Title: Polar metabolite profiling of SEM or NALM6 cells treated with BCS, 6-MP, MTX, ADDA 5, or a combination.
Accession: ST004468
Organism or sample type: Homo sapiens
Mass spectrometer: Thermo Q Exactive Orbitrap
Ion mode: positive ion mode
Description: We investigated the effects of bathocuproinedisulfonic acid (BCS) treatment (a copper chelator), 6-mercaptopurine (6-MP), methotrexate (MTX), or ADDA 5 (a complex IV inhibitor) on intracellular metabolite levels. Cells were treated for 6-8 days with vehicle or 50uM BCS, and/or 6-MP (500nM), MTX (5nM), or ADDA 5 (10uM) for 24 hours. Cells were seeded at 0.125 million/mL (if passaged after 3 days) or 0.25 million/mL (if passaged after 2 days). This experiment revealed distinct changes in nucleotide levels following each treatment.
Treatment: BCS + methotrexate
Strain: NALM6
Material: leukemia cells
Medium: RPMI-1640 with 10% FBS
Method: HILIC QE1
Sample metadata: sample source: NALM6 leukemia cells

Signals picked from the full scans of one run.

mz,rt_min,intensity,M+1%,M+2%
255.043,4.06,3.6e6,12,-
156.065,4.06,1.4e6,-,-
157.060,4.09,9.8e5,-,-
201.087,4.16,9.9e6,9,-
278.087,4.16,1.3e6,9,-
125.071,4.16,1.2e6,7,-
184.060,4.16,1.2e6,8,-
168.011,4.16,1.0e6,-,-
183.076,4.19,1.8e6,9,-
100.063,4.22,1.8e6,-,-
173.092,4.24,7.4e6,-,-
124.081,4.24,1.6e6,-,-
132.102,4.27,1.8e7,-,-
204.123,4.27,8.4e5,-,-
120.065,4.30,1.2e6,-,-
125.090,4.32,1.7e7,2,-
98.071,4.32,1.0e7,4,-
168.065,4.32,5.5e6,-,-
125.084,4.32,2.7e6,6,-
124.091,4.32,1.7e6,-,-
124.082,4.32,1.6e6,-,-
173.092,4.35,1.2e7,7,-
148.060,4.35,4.6e6,6,16
123.079,4.35,3.4e6,-,-
100.063,4.35,2.6e6,-,-
85.039,4.35,1.7e6,-,-
124.081,4.35,1.5e6,-,-
81.045,4.35,1.4e6,-,-
82.052,4.35,1.2e6,-,-
153.077,4.35,1.1e6,-,-
155.081,4.35,1.1e6,-,-
124.093,4.35,1.0e6,-,-
102.055,4.35,9.1e5,-,-
124.090,4.35,8.8e5,-,-
138.055,4.38,1.7e6,8,-
186.076,4.43,2.0e7,9,1
275.123,4.43,1.1e6,-,-
202.071,4.46,1.2e6,9,-
241.027,4.54,5.0e6,10,-
123.079,4.54,3.4e6,-,-
82.052,4.54,1.2e6,-,-
111.055,4.56,2.3e6,8,-
336.023,4.56,1.1e6,-,-
364.989,4.61,1.5e6,-,-
129.066,4.61,1.1e6,-,-
414.005,4.64,5.6e7,16,8
132.102,4.64,2.0e7,-,-
809.977,4.64,6.8e6,37,21
378.968,4.64,1.1e6,-,-
438.059,4.67,1.4e7,19,3
86.096,4.67,8.7e6,-,-
415.098,4.67,5.6e6,19,4
100.063,4.67,2.3e6,-,-
287.087,4.67,1.8e6,10,-
171.076,4.67,9.6e5,-,-
144.982,4.69,1.9e6,-,-
83.060,4.69,1.1e6,-,-
139.119,4.72,1.3e7,-,-
146.980,4.72,9.7e5,-,-
132.102,4.75,3.0e7,7,-
86.096,4.75,1.1e7,5,-
92.110,4.75,3.0e6,-,-
337.031,4.75,2.7e6,17,10
118.086,4.77,9.1e6,5,-
231.097,4.77,3.9e6,9,-
418.961,4.77,2.9e6,15,8
192.086,4.77,2.3e6,8,-
814.933,4.77,2.3e6,-,-
245.065,4.77,1.3e6,-,-
74.096,4.77,1.1e6,-,-
156.072,4.80,6.2e6,-,-
263.076,4.80,2.2e6,-,-
104.070,4.80,1.8e6,-,-
86.096,4.83,7.2e6,-,-
138.048,4.85,3.4e6,-,-
156.072,4.91,1.3e7,-,-
150.058,4.91,1.0e7,6,4
127.061,4.91,9.1e6,4,-
125.090,4.91,6.2e6,-,-
158.044,4.91,3.6e6,7,-
250.092,4.91,3.0e6,11,-
133.031,4.91,1.8e6,-,-
88.076,4.93,1.5e6,-,-
124.082,4.96,1.4e6,-,-
199.107,5.01,1.6e6,-,-
216.134,5.01,1.1e6,-,-
196.060,5.04,5.3e6,10,-
188.070,5.04,3.6e6,12,-
214.071,5.04,1.7e6,11,-
125.090,5.07,1.1e7,-,-
203.102,5.07,7.6e6,8,26
217.089,5.07,2.0e6,8,-
198.076,5.07,1.7e6,-,-
216.086,5.15,2.0e7,-,-
138.055,5.15,1.3e6,-,-
380.090,5.28,1.2e6,18,-
102.055,5.39,1.2e7,-,-
141.066,5.39,3.7e6,7,-
159.076,5.39,2.4e6,7,-
158.154,5.44,3.6e6,-,-
102.055,5.52,1.3e7,4,-
98.071,5.52,1.0e7,-,-
100.063,5.52,1.7e6,-,-
90.055,5.52,1.4e6,-,-
140.082,5.52,8.6e5,-,-
158.154,5.55,4.6e6,-,-
130.159,5.55,9.6e5,11,-
152.056,5.63,3.0e6,5,-
118.086,5.65,5.4e6,6,-
222.097,5.65,1.7e6,-,-
77.091,5.65,8.3e5,-,-
124.099,5.68,2.5e6,-,-
124.099,5.76,2.1e6,-,-
182.190,5.76,1.8e6,15,-
241.154,5.76,1.0e6,14,-
178.122,5.87,2.7e6,11,-
273.071,5.92,1.2e6,-,-
282.083,5.95,3.9e6,8,-
257.076,5.95,3.8e6,-,-
276.071,5.95,1.8e6,12,-
454.054,5.95,1.4e6,19,-
157.060,5.97,7.5e6,-,-
275.087,5.97,3.1e6,11,-
303.082,5.97,2.0e6,-,-
306.081,5.97,9.6e5,-,-
258.060,5.97,8.5e5,-,-
116.070,6.00,1.0e8,6,-
120.065,6.00,6.0e7,4,1
122.084,6.00,1.2e7,-,-
139.050,6.00,2.2e6,-,-
219.097,6.00,1.7e6,-,-
84.044,6.00,1.5e6,-,-
538.004,6.00,1.4e6,-,-
316.066,6.00,1.0e6,-,-
125.084,6.03,2.8e6,-,-
99.079,6.03,2.0e6,-,-
124.091,6.03,1.7e6,-,-
124.090,6.03,1.5e6,-,-
191.102,6.05,1.3e6,-,-
124.082,6.05,1.2e6,-,-
70.065,6.08,1.8e6,-,-
430.091,6.08,1.8e6,-,-
187.071,6.08,1.3e6,-,-
83.060,6.08,1.3e6,-,-
127.050,6.08,9.9e5,-,-
103.039,6.08,9.6e5,-,-
263.076,6.11,2.3e7,11,-
192.108,6.11,1.3e7,-,-
182.081,6.11,1.2e7,9,-
229.081,6.11,1.2e7,10,-
245.065,6.11,9.3e6,10,-
158.154,6.11,4.6e6,-,-
247.092,6.11,4.2e6,9,-
136.075,6.11,3.8e6,9,-
145.099,6.11,3.7e6,-,-
274.103,6.11,3.6e6,10,-
165.054,6.11,3.3e6,10,-
378.139,6.11,3.3e6,15,-
256.092,6.11,3.2e6,12,-
174.084,6.11,2.9e6,-,-
415.080,6.11,2.7e6,24,-
217.081,6.11,2.7e6,10,-
156.029,6.11,1.7e6,-,-
382.134,6.11,1.6e6,18,-
304.066,6.11,1.6e6,14,-
188.101,6.11,1.3e6,-,-
123.044,6.11,1.2e6,-,-
115.039,6.11,1.2e6,-,-
206.102,6.11,1.1e6,-,-
322.076,6.11,1.1e6,-,-
173.055,6.11,1.1e6,-,-
147.044,6.11,8.7e5,-,-
119.049,6.11,8.4e5,-,-
124.087,6.19,2.8e8,7,-
98.071,6.19,1.4e7,4,-
232.081,6.19,3.4e6,9,-
125.084,6.19,3.1e6,7,-
123.079,6.19,2.0e6,-,-
100.063,6.19,1.2e6,-,-
85.039,6.19,1.1e6,-,-
81.045,6.19,1.1e6,-,-
140.082,6.19,9.1e5,-,-
214.071,6.19,8.8e5,-,-
153.077,6.19,8.7e5,-,-
285.057,6.24,1.2e6,-,-
249.108,6.27,5.0e6,11,-
192.086,6.27,2.3e6,8,-
112.039,6.27,8.6e5,-,-
250.092,6.29,3.7e6,11,-
433.091,6.29,2.4e6,19,-
261.108,6.29,2.2e6,13,-
162.112,6.32,4.8e6,7,-
171.076,6.32,2.5e6,8,-
329.061,6.32,2.2e6,13,-
292.102,6.32,1.9e6,-,-
166.053,6.40,1.1e7,5,-
189.087,6.40,7.5e6,8,-
172.067,6.40,2.9e6,-,-
230.027,6.40,2.5e6,-,-
202.071,6.40,1.4e6,12,-
234.097,6.40,1.4e6,8,-
149.026,6.40,1.3e6,-,-
208.045,6.40,1.2e6,-,-
190.034,6.40,8.4e5,-,-
760.584,6.43,1.7e6,41,16
404.129,6.43,1.3e6,17,-
141.065,6.43,1.2e6,-,-
144.065,6.43,9.9e5,-,-
280.136,6.51,2.6e6,18,-
253.104,6.51,1.7e6,-,-
123.079,6.51,1.6e6,-,-
204.086,6.51,1.1e6,-,-
225.048,6.54,2.0e6,-,-
203.066,6.59,4.5e7,8,1
185.055,6.59,2.0e7,8,1
167.045,6.59,9.1e6,9,-
137.034,6.59,6.4e6,7,-
278.086,6.59,2.7e6,11,-
247.057,6.62,4.9e6,6,-
323.012,6.62,4.0e6,7,9
155.045,6.62,2.9e6,-,-
319.005,6.62,2.7e6,9,8
666.131,6.62,2.1e6,24,-
178.071,6.62,1.5e6,-,-
269.039,6.62,1.4e6,-,-
121.039,6.62,9.8e5,-,-
192.050,6.64,4.2e6,7,-
296.131,6.64,2.0e6,-,-
187.071,6.64,1.7e6,8,-
228.195,6.64,9.8e5,-,-
294.081,6.64,9.5e5,-,-
164.055,6.69,9.0e5,-,-
248.076,6.72,1.6e6,10,-
216.086,6.72,1.5e6,9,18
217.081,6.75,3.2e6,8,-
124.082,6.75,1.6e6,-,-
262.092,6.75,1.1e6,-,-
122.081,6.78,1.8e6,-,-
162.076,6.78,1.7e6,-,-
293.097,6.78,1.2e6,-,-
306.129,6.80,1.9e6,13,-
98.071,6.85,1.0e7,4,-
100.063,6.85,1.8e6,-,-
124.090,6.85,1.2e6,12,-
124.093,6.85,8.4e5,-,-
172.060,6.94,8.4e5,-,-
124.087,6.99,2.2e8,6,-
125.084,6.99,2.3e6,-,-
123.079,6.99,1.2e6,-,-
257.076,6.99,9.2e5,-,-
202.034,7.02,1.5e6,9,-
238.092,7.07,1.4e6,-,-
194.066,7.07,1.2e6,-,-
304.066,7.07,1.1e6,16,-
165.087,7.10,2.8e6,7,-
390.114,7.12,9.1e5,18,-
120.065,7.23,1.2e7,5,-
219.097,7.23,5.7e6,7,-
201.087,7.23,1.1e6,-,-
441.162,7.26,9.6e6,20,-
118.086,7.34,5.5e6,-,-
412.117,7.34,4.1e6,16,-
125.076,7.34,2.6e6,-,-
411.120,7.34,1.0e6,-,-
74.060,7.34,9.5e5,-,-
310.112,7.34,8.9e5,-,-
280.091,7.36,2.5e6,10,-
124.087,7.42,2.2e8,7,-
125.084,7.42,2.6e6,5,-
123.079,7.42,1.5e6,-,-
85.039,7.42,1.0e6,-,-
90.055,7.45,2.2e6,-,-
259.107,7.47,1.3e6,-,-
258.109,7.50,4.2e8,9,1
132.076,7.50,2.3e8,0,-
132.066,7.50,6.0e7,6,1
133.080,7.50,1.1e7,2,-
185.055,7.50,7.4e6,8,-
233.076,7.50,6.7e6,9,-
104.107,7.50,3.5e6,6,-
184.073,7.50,3.5e6,8,-
133.073,7.50,2.6e6,-,-
114.066,7.50,2.5e6,-,-
338.050,7.50,2.3e6,-,-
86.060,7.50,2.2e6,-,-
215.066,7.50,2.0e6,-,-
340.047,7.50,1.7e6,-,-
114.055,7.50,1.4e6,-,-
323.094,7.50,1.3e6,-,-
336.052,7.50,1.2e6,-,-
296.097,7.50,1.2e6,-,-
124.999,7.50,1.1e6,-,-
225.048,7.50,1.1e6,-,-
166.071,7.50,1.0e6,-,-
179.040,7.50,9.9e5,-,-
177.043,7.50,9.9e5,-,-
719.057,7.50,9.1e5,-,-
203.066,7.53,3.1e7,8,1
118.086,7.53,5.5e6,-,-
711.069,7.53,4.3e6,7,109
715.063,7.53,4.0e6,8,58
170.057,7.53,3.7e6,-,-
212.095,7.53,3.5e6,9,6
258.098,7.53,2.8e6,-,-
167.045,7.53,2.5e6,8,-
258.095,7.53,2.3e6,-,-
709.072,7.53,2.1e6,-,-
132.072,7.53,1.8e6,-,-
319.063,7.53,1.4e6,-,-
446.053,7.53,1.3e6,-,-
174.039,7.53,1.3e6,-,-
444.056,7.53,1.3e6,-,-
336.091,7.53,1.1e6,-,-
192.050,7.53,1.1e6,-,-
256.104,7.53,8.9e5,-,-
448.050,7.53,8.2e5,-,-
99.079,7.61,2.1e6,5,-
348.070,7.63,4.5e6,9,-
345.056,7.63,2.4e6,13,-
94.062,7.63,1.1e6,-,-
155.045,7.63,1.1e6,-,-
147.076,7.71,7.3e7,-,-
118.086,7.71,5.4e6,-,-
125.084,7.71,1.4e6,-,-
124.082,7.71,9.4e5,-,-
111.091,7.71,8.3e5,-,-
664.116,7.77,7.7e6,26,5
125.090,7.77,5.9e6,-,-
126.022,7.77,3.7e6,-,-
123.055,7.77,1.7e6,6,-
147.070,7.77,9.9e5,-,-
146.092,7.82,3.0e6,-,-
169.058,7.82,2.3e6,-,-
84.044,7.85,5.6e6,-,-
280.136,7.85,2.3e6,-,-
74.096,7.85,1.1e6,-,-
124.082,7.85,9.6e5,-,-
147.071,7.87,9.9e5,-,-
147.070,7.90,1.4e6,-,-
126.022,7.98,2.2e7,2,4
133.060,7.98,6.9e6,-,-
125.084,7.98,2.5e6,-,-
147.082,7.98,9.7e5,-,-
251.036,7.98,9.6e5,-,-
123.079,7.98,9.0e5,-,-
148.004,7.98,8.3e5,-,-
147.076,8.01,1.9e8,6,1
130.050,8.01,1.1e8,5,1
84.044,8.01,8.5e6,-,-
249.108,8.01,5.5e6,10,-
171.076,8.01,3.9e6,-,-
101.071,8.01,2.8e6,5,-
148.073,8.01,1.6e6,-,-
268.102,8.04,3.2e6,9,-
147.076,8.09,1.4e8,-,-
133.060,8.09,1.6e7,6,1
233.076,8.09,3.9e6,6,-
351.055,8.09,1.1e6,11,-
333.086,8.12,6.5e6,12,6
368.082,8.12,4.7e6,16,4
177.039,8.12,3.5e6,8,7
383.038,8.12,2.0e6,14,-
87.055,8.12,1.7e6,-,-
218.065,8.12,1.6e6,9,-
192.050,8.12,1.4e6,-,-
329.061,8.12,1.1e6,-,-
373.037,8.12,9.9e5,-,-
202.071,8.12,8.4e5,-,-
141.018,8.12,8.4e5,-,-
263.087,8.14,2.0e7,9,1
361.056,8.14,3.2e6,12,-
245.076,8.14,2.4e6,8,-
116.034,8.14,1.5e6,-,-
294.081,8.14,1.3e6,12,-
144.982,8.14,1.1e6,-,-
378.083,8.14,8.5e5,25,-
104.107,8.25,1.4e6,-,-
84.044,8.28,1.4e7,5,-
148.066,8.28,2.3e6,-,-
148.055,8.28,2.2e6,-,-
148.060,8.30,3.2e8,6,1
102.055,8.30,1.4e7,4,-
125.090,8.30,8.7e6,-,-
154.074,8.30,3.2e6,-,-
125.084,8.30,1.6e6,-,-
184.073,8.33,2.2e8,6,1
84.044,8.33,1.6e7,4,-
367.139,8.33,6.2e6,9,-
206.055,8.33,3.4e6,5,-
148.054,8.33,2.2e6,-,-
148.065,8.33,1.4e6,-,-
149.057,8.33,1.4e6,-,-
148.052,8.33,1.3e6,-,-
124.999,8.33,9.6e5,-,-
98.071,8.36,7.9e6,-,-
106.050,8.36,1.1e6,-,-
162.076,8.38,7.3e6,-,-
84.044,8.41,9.2e6,-,-
216.063,8.41,3.2e6,-,-
106.050,8.44,3.5e6,-,-
